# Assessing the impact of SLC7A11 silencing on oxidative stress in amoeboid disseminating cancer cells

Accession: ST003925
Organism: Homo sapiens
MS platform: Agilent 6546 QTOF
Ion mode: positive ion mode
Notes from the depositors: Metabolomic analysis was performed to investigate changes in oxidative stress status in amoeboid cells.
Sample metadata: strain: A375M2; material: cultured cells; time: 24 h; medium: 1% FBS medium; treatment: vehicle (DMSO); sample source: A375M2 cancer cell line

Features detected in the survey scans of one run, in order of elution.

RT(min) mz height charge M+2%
11.32 115.053 1.9e4 - -
11.32 321.127 1.5e4 - -
11.32 360.198 9.9e3 - -
11.34 130.063 3.3e4 - -
11.34 158.082 2.8e4 - -
11.34 143.071 2.2e4 - -
11.34 117.056 1.8e4 - -
11.34 374.105 1.8e4 - -
11.34 142.063 1.4e4 - -
11.34 170.058 1.3e4 - -
11.34 544.050 1.0e4 - -
11.34 199.069 7.5e3 - -
11.34 126.935 6.9e3 - -
11.34 566.030 6.2e3 - -
11.36 353.114 8.7e3 - -
11.36 252.863 6.7e3 - -
11.37 428.825 1.7e4 - -
11.37 434.840 9.8e3 - -
11.37 282.889 9.1e3 - -
11.37 258.879 8.9e3 - -
11.37 510.225 7.3e3 - -
11.37 304.883 7.0e3 - -
11.37 456.823 6.6e3 - -
11.37 320.849 5.7e3 - -
11.37 372.868 5.5e3 - -
11.37 410.814 5.2e3 - -
11.39 236.897 3.3e4 - -
11.39 390.878 3.2e4 - -
11.39 298.868 1.5e4 - -
11.39 196.915 9.8e3 - -
11.39 218.887 8.1e3 - -
11.39 450.806 7.9e3 - -
11.39 488.244 6.2e3 - -
11.39 566.840 6.1e3 - -
11.39 242.914 5.9e3 - -
11.39 118.926 5.7e3 - -
11.39 374.901 5.3e3 - -
11.41 313.116 8.7e3 - -
11.42 574.026 1.8e4 - -
11.44 169.095 3.2e4 - -
